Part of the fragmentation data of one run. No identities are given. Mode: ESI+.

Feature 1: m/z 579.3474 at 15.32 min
184.1118 (12), 219.1721 (10), 228.0950 (11), 340.1955 (11), 371.2599 (11), 373.2401 (15), 453.2274 (13), 487.1337 (10), 535.1979 (11), 579.3489 (100)

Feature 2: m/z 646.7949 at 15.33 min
117.0917 (67), 267.0274 (65), 343.2122 (84), 373.2372 (73), 409.2685 (100), 438.2822 (67), 468.3183 (85), 513.2131 (67), 525.3522 (92), 619.3691 (70)

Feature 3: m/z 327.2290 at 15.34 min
186.2177 (17), 202.8681 (16), 215.8904 (38), 220.8689 (19), 230.8615 (24), 233.8990 (17), 243.8849 (26), 244.8817 (16), 325.2104 (19), 327.2288 (100)

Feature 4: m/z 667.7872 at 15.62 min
108.0820 (25), 115.0856 (30), 118.9756 (25), 247.8216 (27), 315.1774 (28), 389.2603 (32), 396.7494 (25), 563.3671 (31), 665.7870 (25), 667.7860 (100)

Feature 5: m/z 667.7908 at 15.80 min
158.9704 (9), 206.1380 (8), 313.1954 (9), 400.2660 (8), 409.7717 (8), 429.2946 (8), 448.3065 (9), 496.3360 (10), 505.3304 (11), 667.7848 (100)

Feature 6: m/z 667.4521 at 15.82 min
273.1829 (9), 380.2494 (9), 429.2725 (8), 438.2866 (9), 438.7889 (9), 447.2910 (9), 467.3142 (11), 563.3765 (8), 583.3864 (10), 667.4511 (100)

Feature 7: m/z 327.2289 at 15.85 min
210.8834 (19), 215.8893 (19), 217.8830 (19), 220.8742 (14), 233.9024 (24), 238.8814 (27), 261.8963 (16), 263.8866 (14), 325.2152 (14), 327.2265 (100)

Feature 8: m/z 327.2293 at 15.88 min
210.8850 (18), 212.8808 (13), 215.8900 (17), 220.8699 (17), 230.8643 (20), 233.8986 (19), 245.8806 (16), 261.8959 (17), 325.2134 (17), 327.2298 (100)

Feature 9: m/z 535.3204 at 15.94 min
170.9407 (16), 203.9067 (32), 243.7987 (16), 273.7899 (15), 294.9506 (16), 301.2101 (22), 315.1673 (16), 397.0946 (16), 524.5276 (16), 535.3206 (100)

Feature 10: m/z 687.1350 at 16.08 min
181.9551 (13), 226.9526 (13), 264.8458 (13), 273.1754 (15), 297.9145 (12), 381.7544 (12), 409.7581 (13), 420.8004 (13), 496.3284 (15), 687.1370 (100)

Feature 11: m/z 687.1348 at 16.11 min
142.9490 (9), 186.1272 (10), 312.9762 (9), 342.2111 (17), 381.2611 (9), 447.2945 (15), 553.2492 (9), 592.0678 (12), 679.4511 (12), 687.1338 (100)

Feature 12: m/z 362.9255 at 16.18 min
116.0546 (13), 126.9764 (10), 147.0830 (11), 158.9633 (100), 158.9971 (11), 207.1498 (11), 226.9522 (61), 237.1014 (11), 360.9784 (14), 361.2307 (10)

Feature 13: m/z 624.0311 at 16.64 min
477.9912 (6), 540.0068 (13), 558.0161 (5), 622.0295 (100)

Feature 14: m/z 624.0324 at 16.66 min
393.9699 (4), 475.9931 (4), 477.9879 (8), 540.0053 (22), 558.0159 (5), 622.0299 (100)

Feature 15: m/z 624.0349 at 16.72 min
393.9693 (6), 455.9840 (5), 477.9873 (6), 540.0071 (17), 558.0167 (6), 622.0292 (100)

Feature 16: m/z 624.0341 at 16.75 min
455.9871 (4), 477.9897 (5), 540.0062 (17), 558.0154 (7), 622.0295 (100)

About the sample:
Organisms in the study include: Homo sapiens, Rattus norvegicus
Acquired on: maXis
Preparation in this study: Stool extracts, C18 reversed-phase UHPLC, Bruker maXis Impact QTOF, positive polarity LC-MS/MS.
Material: stool
Method: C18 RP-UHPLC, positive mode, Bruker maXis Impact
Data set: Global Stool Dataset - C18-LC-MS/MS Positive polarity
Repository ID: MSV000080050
